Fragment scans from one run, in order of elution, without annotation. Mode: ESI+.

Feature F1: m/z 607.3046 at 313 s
m/z 166.0849 = 1.00, 180.0998 = 0.55, 291.1677 = 0.31, 148.0748 = 0.25, 303.1674 = 0.25, 273.1577 = 0.22, 305.1480 = 0.18, 480.2078 = 0.15, 287.1366 = 0.13, 167.0891 = 0.11

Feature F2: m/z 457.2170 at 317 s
m/z 215.1054 = 1.00, 123.0414 = 0.97, 95.0486 = 0.93, 173.0952 = 0.82, 81.0335 = 0.79, 169.0985 = 0.60, 181.0831 = 0.59, 185.0945 = 0.59, 187.1469 = 0.54, 439.2078 = 0.53

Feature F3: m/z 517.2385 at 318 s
m/z 185.0944 = 1.00, 245.1154 = 0.54, 199.1100 = 0.46, 237.1249 = 0.42, 351.1925 = 0.39, 223.1099 = 0.36, 173.0946 = 0.32, 379.1875 = 0.31, 333.1819 = 0.30, 95.0487 = 0.28

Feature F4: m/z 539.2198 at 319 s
m/z 539.2193 = 1.00, 479.1976 = 0.21, 521.2061 = 0.06, 295.1107 = 0.05, 480.2014 = 0.05, 295.1468 = 0.04, 123.0792 = 0.04, 461.1900 = 0.04, 123.0414 = 0.03, 163.0723 = 0.03

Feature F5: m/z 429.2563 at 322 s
m/z 429.2569 = 1.00, 427.2399 = 0.45, 353.2421 = 0.05, 123.0796 = 0.03, 145.0997 = 0.03, 209.0765 = 0.02, 147.1142 = 0.02, 197.0762 = 0.02, 97.0640 = 0.02, 335.2330 = 0.02

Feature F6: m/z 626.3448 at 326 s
m/z 623.0237 = 1.00, 414.2952 = 0.85, 624.0273 = 0.23, 415.2974 = 0.21, 339.2639 = 0.20, 209.0747 = 0.16, 201.1594 = 0.13, 137.0569 = 0.11, 321.2485 = 0.11, 197.0768 = 0.11

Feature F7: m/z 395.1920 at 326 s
m/z 289.1507 = 1.00, 229.1297 = 0.51, 107.0479 = 0.33, 290.1553 = 0.17, 152.0689 = 0.11, 271.1431 = 0.10, 230.1356 = 0.10, 272.1423 = 0.07, 288.1437 = 0.06, 395.1978 = 0.04

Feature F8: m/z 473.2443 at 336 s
m/z 357.2702 = 1.00, 358.2743 = 0.30, 161.1282 = 0.13, 275.1939 = 0.13, 149.1294 = 0.10, 175.1441 = 0.09, 135.1126 = 0.08, 195.1328 = 0.07, 163.1441 = 0.07, 289.2107 = 0.06

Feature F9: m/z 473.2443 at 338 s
m/z 357.2698 = 1.00, 358.2743 = 0.27, 275.1956 = 0.15, 107.0829 = 0.12, 135.1145 = 0.11, 149.1285 = 0.10, 123.0395 = 0.09, 175.1441 = 0.09, 201.1589 = 0.08, 95.0834 = 0.08

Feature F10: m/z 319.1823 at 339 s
m/z 165.0869 = 1.00, 203.1016 = 0.30, 189.0863 = 0.15, 149.0918 = 0.14, 283.1632 = 0.10, 177.0875 = 0.10, 137.0929 = 0.09, 191.1026 = 0.09, 135.0779 = 0.08, 121.0984 = 0.07

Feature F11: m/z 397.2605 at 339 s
m/z 397.2611 = 1.00, 123.0776 = 0.20, 145.0626 = 0.15, 119.0838 = 0.12, 209.0753 = 0.11, 133.0632 = 0.11, 147.1140 = 0.09, 147.0779 = 0.09, 123.0389 = 0.08, 343.2188 = 0.08

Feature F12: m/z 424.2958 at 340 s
m/z 371.2487 = 1.00, 355.2545 = 0.83, 353.2404 = 0.28, 373.2619 = 0.22, 372.2534 = 0.18, 356.2550 = 0.18, 335.2307 = 0.13, 135.1148 = 0.12, 227.1738 = 0.11, 247.1651 = 0.09

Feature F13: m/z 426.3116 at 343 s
m/z 355.2546 = 1.00, 356.2586 = 0.28, 227.1388 = 0.15, 373.2623 = 0.12, 371.2511 = 0.11, 123.0390 = 0.09, 133.0975 = 0.09, 159.1121 = 0.08, 228.1913 = 0.08, 213.1598 = 0.07

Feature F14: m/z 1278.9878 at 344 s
m/z 1278.9866 = 1.00, 1270.4668 = 0.15, 1229.4532 = 0.15, 388.1380 = 0.13, 1269.9816 = 0.12, 159.0880 = 0.11, 1264.9847 = 0.11, 1256.9946 = 0.09, 1213.9463 = 0.09, 255.1093 = 0.09

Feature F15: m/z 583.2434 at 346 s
m/z 297.1182 = 1.00, 583.2407 = 0.57, 299.1307 = 0.19, 298.1216 = 0.17, 123.0387 = 0.16, 181.0798 = 0.12, 123.0772 = 0.12, 237.1030 = 0.10, 351.1700 = 0.10, 209.0720 = 0.10

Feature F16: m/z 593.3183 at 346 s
m/z 180.0980 = 1.00, 303.1629 = 0.50, 343.1576 = 0.16, 181.1007 = 0.14, 123.0772 = 0.09, 181.0793 = 0.08, 344.1679 = 0.08, 304.1665 = 0.08, 255.1144 = 0.07, 151.0732 = 0.06

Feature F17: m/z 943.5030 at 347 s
m/z 423.3530 = 1.00, 441.3614 = 0.93, 442.3652 = 0.32, 424.3553 = 0.31, 141.0155 = 0.27, 217.1910 = 0.21, 599.3781 = 0.20, 147.0611 = 0.16, 129.0513 = 0.14, 123.0395 = 0.14

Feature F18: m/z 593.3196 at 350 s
m/z 180.0977 = 1.00, 303.1635 = 0.53, 343.1580 = 0.12, 181.1013 = 0.11, 304.1664 = 0.09, 344.1649 = 0.09, 124.0733 = 0.08, 468.2407 = 0.08, 164.0683 = 0.03, 345.1690 = 0.03

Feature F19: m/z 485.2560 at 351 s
m/z 162.1090 = 1.00, 426.1813 = 0.14, 163.1124 = 0.10, 324.1560 = 0.05, 209.0748 = 0.05, 123.0392 = 0.05, 427.1916 = 0.04, 181.0803 = 0.04, 295.1437 = 0.03, 237.1035 = 0.03

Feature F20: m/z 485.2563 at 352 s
m/z 162.1087 = 1.00, 123.0382 = 0.27, 209.0728 = 0.26, 426.1837 = 0.16, 95.0846 = 0.14, 181.0786 = 0.14, 295.1445 = 0.13, 483.2437 = 0.10, 195.0959 = 0.10, 193.0807 = 0.10

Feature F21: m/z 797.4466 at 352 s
m/z 423.3525 = 1.00, 441.3622 = 0.72, 141.0155 = 0.40, 424.3569 = 0.32, 442.3663 = 0.30, 163.0566 = 0.25, 203.1745 = 0.22, 405.3419 = 0.13, 217.1887 = 0.13, 599.3768 = 0.12

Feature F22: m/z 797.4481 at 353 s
m/z 423.3514 = 1.00, 441.3633 = 0.76, 141.0148 = 0.49, 203.1755 = 0.24, 424.3550 = 0.24, 442.3646 = 0.24, 163.0564 = 0.20, 405.3430 = 0.19, 217.1903 = 0.17, 247.1985 = 0.14

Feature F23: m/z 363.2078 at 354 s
m/z 123.0419 = 1.00, 149.0552 = 0.75, 163.0711 = 0.63, 99.0425 = 0.21, 123.0766 = 0.18, 97.0629 = 0.17, 81.0671 = 0.16, 177.0863 = 0.15, 121.0987 = 0.15, 93.0667 = 0.14

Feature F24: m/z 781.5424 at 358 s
m/z 391.2757 = 1.00, 355.2549 = 0.59, 392.2781 = 0.20, 356.2602 = 0.15, 373.2672 = 0.15, 337.2465 = 0.13, 123.0396 = 0.06, 357.2689 = 0.04, 207.1341 = 0.04, 123.0790 = 0.04

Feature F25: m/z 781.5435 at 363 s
m/z 355.2555 = 1.00, 373.2656 = 0.87, 337.2456 = 0.30, 391.2758 = 0.29, 356.2590 = 0.28, 374.2689 = 0.23, 338.2490 = 0.08, 392.2787 = 0.08, 357.2663 = 0.05, 375.2707 = 0.03

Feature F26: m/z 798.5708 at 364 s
m/z 391.2755 = 1.00, 373.2653 = 0.98, 355.2554 = 0.64, 374.2690 = 0.28, 413.2564 = 0.27, 392.2787 = 0.26, 356.2589 = 0.16, 337.2454 = 0.15, 408.3023 = 0.12, 357.2700 = 0.10

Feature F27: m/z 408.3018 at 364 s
m/z 355.2554 = 1.00, 337.2452 = 0.45, 373.2653 = 0.26, 356.2585 = 0.21, 338.2483 = 0.12, 199.1428 = 0.11, 159.1140 = 0.11, 319.2331 = 0.10, 173.1288 = 0.08, 213.1593 = 0.08

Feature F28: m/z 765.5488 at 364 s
m/z 357.2700 = 1.00, 355.2552 = 0.77, 373.2646 = 0.61, 358.2756 = 0.28, 337.2463 = 0.22, 356.2570 = 0.18, 391.2781 = 0.17, 374.2665 = 0.13, 197.0735 = 0.08, 209.0742 = 0.07

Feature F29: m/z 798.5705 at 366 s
m/z 391.2757 = 1.00, 373.2666 = 0.73, 413.2569 = 0.52, 355.2556 = 0.38, 392.2794 = 0.31, 374.2691 = 0.22, 309.2502 = 0.12, 356.2593 = 0.10, 337.2462 = 0.10, 357.2690 = 0.09

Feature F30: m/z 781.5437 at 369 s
m/z 373.2663 = 1.00, 355.2552 = 0.92, 309.2506 = 0.66, 391.2762 = 0.39, 374.2693 = 0.31, 337.2462 = 0.28, 356.2598 = 0.26, 310.2552 = 0.14, 392.2776 = 0.12, 319.2343 = 0.06

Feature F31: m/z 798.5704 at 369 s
m/z 391.2755 = 1.00, 373.2647 = 0.84, 413.2565 = 0.78, 355.2554 = 0.45, 392.2793 = 0.35, 374.2691 = 0.24, 309.2509 = 0.22, 337.2462 = 0.16, 356.2572 = 0.12, 411.2380 = 0.09

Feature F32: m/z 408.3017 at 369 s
m/z 309.2511 = 1.00, 355.2556 = 0.83, 145.0983 = 0.45, 337.2454 = 0.32, 373.2644 = 0.25, 325.2468 = 0.22, 356.2593 = 0.22, 199.1435 = 0.22, 310.2540 = 0.22, 147.1133 = 0.18

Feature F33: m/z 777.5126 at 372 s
m/z 371.2504 = 1.00, 389.2604 = 0.35, 325.2448 = 0.31, 355.2552 = 0.31, 372.2551 = 0.26, 353.2404 = 0.24, 373.2641 = 0.23, 335.2330 = 0.14, 391.2770 = 0.11, 309.2517 = 0.10

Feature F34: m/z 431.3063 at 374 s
m/z 119.0831 = 1.00, 135.0775 = 0.66, 107.0834 = 0.25, 120.0870 = 0.07, 395.2866 = 0.07, 136.0817 = 0.06, 91.0524 = 0.05, 129.0523 = 0.04, 145.0983 = 0.04, 133.0620 = 0.04

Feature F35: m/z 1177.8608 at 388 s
m/z 357.2715 = 1.00, 358.2746 = 0.23, 375.2817 = 0.16, 785.5736 = 0.06, 355.2547 = 0.06, 359.2771 = 0.05, 786.5880 = 0.05, 373.2675 = 0.05, 339.2571 = 0.04, 376.2869 = 0.03

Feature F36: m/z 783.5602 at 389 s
m/z 357.2723 = 1.00, 355.2568 = 0.43, 358.2757 = 0.23, 373.2668 = 0.15, 337.2461 = 0.14, 356.2599 = 0.10, 339.2608 = 0.09, 123.0398 = 0.06, 374.2689 = 0.05, 338.2526 = 0.04

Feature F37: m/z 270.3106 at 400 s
m/z 270.3108 = 1.00, 186.2185 = 0.28, 187.2211 = 0.04, 184.2001 = 0.03, 102.1264 = 0.03, 123.0776 = 0.02, 137.0950 = 0.01, 163.1101 = 0.01, 119.0834 = 0.01, 113.0587 = 0.01

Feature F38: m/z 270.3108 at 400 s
m/z 270.3107 = 1.00, 186.2181 = 0.31, 184.2028 = 0.03, 187.2220 = 0.03, 123.0784 = 0.03, 102.1266 = 0.03, 119.0819 = 0.01, 109.0638 = 0.01, 139.1106 = 0.01, 149.0934 = 0.01

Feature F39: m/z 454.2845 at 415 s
m/z 313.2689 = 1.00, 209.0764 = 0.28, 193.0813 = 0.19, 282.2751 = 0.18, 314.2730 = 0.16, 195.0954 = 0.15, 237.1073 = 0.12, 97.0615 = 0.12, 107.0848 = 0.11, 123.0793 = 0.11

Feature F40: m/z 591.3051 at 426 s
m/z 301.1507 = 1.00, 180.1000 = 0.34, 302.1532 = 0.21, 303.1657 = 0.18, 466.2273 = 0.13, 299.1354 = 0.09, 181.1035 = 0.05, 123.0413 = 0.03, 467.2295 = 0.03, 329.1500 = 0.03

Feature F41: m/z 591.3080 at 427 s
m/z 301.1504 = 1.00, 180.0993 = 0.37, 302.1530 = 0.20, 303.1647 = 0.18, 466.2258 = 0.13, 299.1341 = 0.08, 181.1017 = 0.06, 467.2314 = 0.05, 304.1665 = 0.04, 124.0746 = 0.04

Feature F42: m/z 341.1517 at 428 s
m/z 105.0325 = 1.00, 163.0724 = 0.54, 121.1005 = 0.22, 123.0780 = 0.22, 209.0744 = 0.19, 137.0561 = 0.14, 97.0628 = 0.14, 109.0996 = 0.14, 175.0244 = 0.13, 81.0721 = 0.12

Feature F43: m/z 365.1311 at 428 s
m/z 365.1303 = 1.00, 123.0779 = 0.16, 109.0997 = 0.15, 95.0841 = 0.14, 137.0936 = 0.14, 209.0750 = 0.14, 123.0401 = 0.13, 97.0642 = 0.13, 181.0818 = 0.12, 121.1013 = 0.12

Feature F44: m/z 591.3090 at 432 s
m/z 301.1507 = 1.00, 180.0993 = 0.37, 303.1651 = 0.18, 302.1531 = 0.17, 466.2282 = 0.13, 304.1693 = 0.04, 181.1021 = 0.03, 299.1333 = 0.03, 467.2301 = 0.03

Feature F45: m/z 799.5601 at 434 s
m/z 355.2587 = 1.00, 123.0412 = 0.29, 356.2610 = 0.25, 195.0947 = 0.16, 311.1438 = 0.15, 137.0555 = 0.14, 197.0740 = 0.13, 209.0770 = 0.13, 253.1022 = 0.13, 255.1163 = 0.12

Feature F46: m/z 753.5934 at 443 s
m/z 359.2885 = 1.00, 197.0754 = 0.40, 123.0403 = 0.40, 137.0562 = 0.25, 139.0725 = 0.23, 360.2945 = 0.22, 209.0745 = 0.22, 123.0783 = 0.19, 221.1120 = 0.18, 327.1338 = 0.18

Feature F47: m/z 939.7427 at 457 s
m/z 639.4802 = 1.00, 640.4841 = 0.41, 357.2282 = 0.34, 375.2386 = 0.22, 339.2175 = 0.12, 641.4823 = 0.09, 358.2325 = 0.08, 345.2330 = 0.05, 123.0404 = 0.04, 376.2436 = 0.04

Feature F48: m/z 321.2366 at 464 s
m/z 321.2353 = 1.00, 319.2173 = 0.13, 319.1839 = 0.13, 121.1008 = 0.10, 137.0967 = 0.10, 123.0786 = 0.08, 153.0883 = 0.06, 235.1316 = 0.06, 111.0772 = 0.06, 139.1093 = 0.06

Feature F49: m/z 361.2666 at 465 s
m/z 361.2693 = 1.00, 123.0779 = 0.10, 141.1237 = 0.10, 253.2474 = 0.10, 179.1044 = 0.10, 109.0989 = 0.09, 133.0232 = 0.09, 95.0844 = 0.08, 137.0970 = 0.08, 203.1028 = 0.08

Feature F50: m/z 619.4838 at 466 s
m/z 321.2368 = 1.00, 322.2401 = 0.20, 540.0029 = 0.03, 323.1430 = 0.03, 323.2434 = 0.02

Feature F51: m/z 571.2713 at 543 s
m/z 123.0415 = 1.00, 329.1563 = 0.71, 181.0821 = 0.70, 137.0568 = 0.61, 195.0992 = 0.58, 237.1097 = 0.56, 267.1202 = 0.55, 209.0777 = 0.48, 197.0773 = 0.43, 255.1196 = 0.37

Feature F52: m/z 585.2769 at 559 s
m/z 299.1385 = 1.00, 300.1436 = 0.20, 123.0412 = 0.19, 329.1576 = 0.18, 301.1538 = 0.16, 223.0929 = 0.12, 209.0781 = 0.12, 181.0841 = 0.11, 341.1562 = 0.10, 137.0578 = 0.10

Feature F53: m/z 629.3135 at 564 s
m/z 329.1580 = 1.00, 197.0772 = 0.70, 137.0566 = 0.65, 123.0409 = 0.60, 209.0783 = 0.57, 255.1212 = 0.51, 355.0698 = 0.43, 181.0843 = 0.43, 325.1619 = 0.41, 237.1101 = 0.39

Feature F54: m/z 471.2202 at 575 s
m/z 123.0409 = 1.00, 209.0780 = 0.80, 267.1196 = 0.64, 123.0807 = 0.54, 197.0769 = 0.50, 181.0837 = 0.50, 179.0679 = 0.48, 193.0826 = 0.42, 223.0945 = 0.42, 137.0573 = 0.42

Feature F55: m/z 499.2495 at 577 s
m/z 123.0415 = 1.00, 181.0836 = 0.72, 195.0993 = 0.63, 237.1085 = 0.57, 255.1204 = 0.57, 137.0565 = 0.43, 209.0779 = 0.42, 223.0943 = 0.41, 123.0797 = 0.41, 197.0788 = 0.41

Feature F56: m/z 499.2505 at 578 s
m/z 123.0414 = 1.00, 181.0834 = 0.83, 237.1097 = 0.63, 255.1207 = 0.56, 193.0833 = 0.45, 295.1503 = 0.43, 137.0567 = 0.38, 223.0937 = 0.36, 123.0798 = 0.35, 253.1040 = 0.35

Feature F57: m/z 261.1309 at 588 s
m/z 261.1302 = 1.00, 259.1140 = 0.16, 123.0797 = 0.13, 67.0546 = 0.06, 107.0857 = 0.05, 95.0877 = 0.04

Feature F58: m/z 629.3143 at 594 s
m/z 329.1579 = 1.00, 255.1221 = 0.65, 123.0417 = 0.63, 181.0836 = 0.58, 209.0777 = 0.51, 197.0786 = 0.50, 311.1456 = 0.49, 137.0580 = 0.47, 195.1000 = 0.41, 325.1630 = 0.40

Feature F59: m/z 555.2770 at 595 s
m/z 123.0418 = 1.00, 552.6343 = 0.81, 181.0832 = 0.71, 195.0989 = 0.57, 237.1081 = 0.56, 311.1449 = 0.56, 209.0765 = 0.56, 197.0772 = 0.52, 137.0580 = 0.52, 123.0801 = 0.51

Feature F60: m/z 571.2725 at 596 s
m/z 123.0413 = 1.00, 181.0837 = 0.90, 197.0794 = 0.68, 329.1570 = 0.64, 237.1090 = 0.60, 137.0580 = 0.60, 209.0772 = 0.55, 195.0992 = 0.49, 325.1627 = 0.45, 255.1219 = 0.41

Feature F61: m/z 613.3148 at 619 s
m/z 123.0419 = 1.00, 329.1579 = 0.94, 181.0826 = 0.75, 295.1508 = 0.68, 209.0792 = 0.62, 255.1205 = 0.58, 237.1101 = 0.57, 311.1460 = 0.56, 123.0800 = 0.47, 195.0990 = 0.45

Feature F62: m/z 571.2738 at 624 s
m/z 329.1579 = 1.00, 123.0409 = 0.96, 181.0832 = 0.81, 197.0788 = 0.61, 137.0578 = 0.56, 255.1222 = 0.54, 209.0781 = 0.52, 183.0625 = 0.50, 123.0803 = 0.46, 237.1102 = 0.45

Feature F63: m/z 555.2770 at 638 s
m/z 123.0413 = 1.00, 124.0874 = 0.76, 123.0806 = 0.75, 552.6342 = 0.73, 209.0781 = 0.65, 181.0826 = 0.60, 237.1110 = 0.51, 137.0577 = 0.50, 311.1444 = 0.48, 295.1125 = 0.47

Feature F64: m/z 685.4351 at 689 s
m/z 685.4352 = 1.00, 329.1571 = 0.08, 197.0781 = 0.07, 369.1845 = 0.07, 123.0403 = 0.06, 181.0840 = 0.06, 195.0992 = 0.06, 255.1188 = 0.06, 325.1619 = 0.05, 381.1883 = 0.05

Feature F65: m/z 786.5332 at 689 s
m/z 124.0865 = 1.00, 607.3902 = 0.42, 551.3267 = 0.41, 663.4543 = 0.38, 495.2664 = 0.32, 552.3312 = 0.18, 608.3969 = 0.18, 664.4581 = 0.16, 125.0893 = 0.09, 181.0849 = 0.09

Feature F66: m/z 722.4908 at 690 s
m/z 551.3286 = 1.00, 607.3912 = 0.98, 495.2647 = 0.92, 663.4546 = 0.67, 608.3956 = 0.40, 552.3317 = 0.35, 664.4563 = 0.33, 685.4356 = 0.31, 496.2713 = 0.28, 439.2050 = 0.20

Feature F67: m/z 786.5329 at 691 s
m/z 124.0864 = 1.00, 551.3278 = 0.42, 607.3908 = 0.38, 663.4537 = 0.36, 495.2659 = 0.28, 608.3938 = 0.23, 664.4572 = 0.18, 552.3320 = 0.16, 496.2697 = 0.12, 125.0901 = 0.09

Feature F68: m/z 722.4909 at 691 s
m/z 551.3291 = 1.00, 495.2666 = 0.89, 607.3909 = 0.85, 663.4528 = 0.56, 552.3320 = 0.36, 608.3953 = 0.35, 685.4349 = 0.32, 664.4568 = 0.30, 496.2697 = 0.29, 439.2036 = 0.17

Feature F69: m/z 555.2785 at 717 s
m/z 123.0416 = 1.00, 181.0845 = 0.93, 552.6326 = 0.65, 195.0984 = 0.57, 251.1256 = 0.48, 295.1515 = 0.48, 237.1091 = 0.40, 197.0774 = 0.39, 255.1212 = 0.38, 235.1292 = 0.37

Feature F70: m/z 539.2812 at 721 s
m/z 282.2791 = 1.00, 123.0413 = 0.26, 181.0834 = 0.25, 237.1096 = 0.22, 299.3038 = 0.22, 235.1292 = 0.18, 193.0851 = 0.17, 137.0570 = 0.16, 283.2817 = 0.15, 295.1521 = 0.14

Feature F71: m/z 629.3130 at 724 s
m/z 329.1555 = 1.00, 123.0412 = 0.76, 255.1210 = 0.50, 341.1566 = 0.45, 209.0785 = 0.41, 323.1474 = 0.38, 197.0791 = 0.35, 137.0569 = 0.35, 195.0984 = 0.34, 181.0817 = 0.34

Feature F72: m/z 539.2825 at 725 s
m/z 282.2781 = 1.00, 123.0412 = 0.57, 181.0837 = 0.53, 237.1088 = 0.48, 295.1492 = 0.43, 223.0949 = 0.33, 179.0674 = 0.31, 137.0578 = 0.30, 195.0995 = 0.30, 197.0770 = 0.28

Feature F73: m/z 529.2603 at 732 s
m/z 123.0409 = 1.00, 181.0832 = 0.71, 255.1205 = 0.69, 209.0780 = 0.60, 197.0782 = 0.55, 137.0576 = 0.47, 269.1350 = 0.44, 251.1259 = 0.36, 283.1160 = 0.36, 529.2596 = 0.33

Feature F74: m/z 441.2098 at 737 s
m/z 123.0418 = 1.00, 237.1113 = 0.71, 209.0776 = 0.51, 255.1220 = 0.49, 181.0814 = 0.43, 251.1270 = 0.40, 193.0839 = 0.39, 197.0790 = 0.36, 179.0674 = 0.35, 295.1542 = 0.34

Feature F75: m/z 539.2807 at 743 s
m/z 123.0415 = 1.00, 295.1521 = 0.78, 237.1103 = 0.78, 181.0822 = 0.63, 539.2828 = 0.54, 193.0838 = 0.53, 282.2790 = 0.53, 209.0786 = 0.51, 251.1248 = 0.49, 179.0665 = 0.48

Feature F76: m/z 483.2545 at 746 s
m/z 123.0416 = 1.00, 181.0835 = 0.65, 209.0782 = 0.60, 223.0923 = 0.58, 237.1087 = 0.52, 295.1519 = 0.45, 255.1203 = 0.38, 483.2534 = 0.37, 235.1317 = 0.35, 481.2717 = 0.35

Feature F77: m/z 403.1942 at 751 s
m/z 255.1190 = 1.00, 123.0409 = 0.82, 197.0780 = 0.64, 183.0609 = 0.32, 137.0583 = 0.30, 181.0839 = 0.29, 179.0684 = 0.28, 401.2990 = 0.26, 347.2551 = 0.26, 403.1908 = 0.23

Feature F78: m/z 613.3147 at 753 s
m/z 329.1579 = 1.00, 181.0836 = 0.71, 123.0422 = 0.63, 137.0571 = 0.53, 311.1447 = 0.49, 197.0784 = 0.46, 295.1533 = 0.44, 237.1086 = 0.44, 255.1199 = 0.41, 209.0765 = 0.38

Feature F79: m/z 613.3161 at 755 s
m/z 329.1546 = 1.00, 123.0414 = 0.81, 237.1103 = 0.73, 209.0788 = 0.62, 197.0784 = 0.60, 181.0821 = 0.58, 295.1521 = 0.51, 255.1200 = 0.50, 311.1457 = 0.49, 195.0994 = 0.42

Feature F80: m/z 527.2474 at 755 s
m/z 123.0420 = 1.00, 181.0828 = 0.77, 209.0788 = 0.77, 267.1201 = 0.61, 237.1103 = 0.59, 197.0780 = 0.53, 223.0926 = 0.49, 283.1134 = 0.48, 193.0845 = 0.47, 295.1514 = 0.41

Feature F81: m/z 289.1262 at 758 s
m/z 289.1255 = 1.00, 287.1167 = 0.09, 149.0978 = 0.05, 261.1322 = 0.04

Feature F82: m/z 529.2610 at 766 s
m/z 123.0415 = 1.00, 209.0782 = 0.81, 197.0778 = 0.58, 267.1219 = 0.57, 181.0841 = 0.57, 255.1206 = 0.48, 237.1096 = 0.40, 193.0821 = 0.38, 329.1600 = 0.35, 137.0577 = 0.33

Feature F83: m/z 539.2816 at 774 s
m/z 123.0419 = 1.00, 237.1108 = 0.64, 181.0844 = 0.60, 295.1499 = 0.47, 539.2853 = 0.44, 195.0992 = 0.42, 223.0953 = 0.40, 209.0774 = 0.40, 179.0680 = 0.35, 193.0843 = 0.35

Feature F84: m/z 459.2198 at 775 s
m/z 255.1196 = 1.00, 123.0419 = 0.99, 197.0783 = 0.62, 137.0580 = 0.59, 181.0834 = 0.53, 183.0626 = 0.47, 269.1357 = 0.37, 209.0772 = 0.36, 193.0841 = 0.35, 195.0990 = 0.27

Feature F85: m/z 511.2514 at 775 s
m/z 209.0794 = 1.00, 123.0415 = 0.94, 137.0572 = 0.79, 267.1199 = 0.71, 509.2664 = 0.68, 195.0992 = 0.62, 237.1122 = 0.59, 181.0834 = 0.57, 193.0824 = 0.49, 511.2477 = 0.48

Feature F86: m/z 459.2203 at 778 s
m/z 123.0420 = 1.00, 255.1200 = 0.91, 181.0835 = 0.67, 197.0788 = 0.66, 137.0574 = 0.59, 183.0628 = 0.59, 269.1360 = 0.47, 195.1001 = 0.34, 329.1601 = 0.33, 209.0795 = 0.32

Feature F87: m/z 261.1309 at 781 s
m/z 261.1296 = 1.00, 259.1184 = 0.10, 123.0816 = 0.05, 95.0860 = 0.03

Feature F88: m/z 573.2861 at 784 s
m/z 181.0834 = 1.00, 123.0417 = 0.95, 329.1574 = 0.91, 197.0794 = 0.75, 255.1204 = 0.70, 137.0579 = 0.66, 195.1003 = 0.57, 311.1466 = 0.49, 237.1099 = 0.48, 313.1617 = 0.43

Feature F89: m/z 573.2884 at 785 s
m/z 329.1571 = 1.00, 123.0415 = 0.86, 181.0838 = 0.79, 255.1214 = 0.57, 237.1097 = 0.56, 209.0774 = 0.54, 197.0784 = 0.53, 137.0574 = 0.51, 195.0993 = 0.39, 269.1369 = 0.39

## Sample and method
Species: Homo sapiens
MS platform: maXis
Material: feces (swab extract)
Extract: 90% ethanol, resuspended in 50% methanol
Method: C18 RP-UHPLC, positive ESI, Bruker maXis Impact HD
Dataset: feeding study
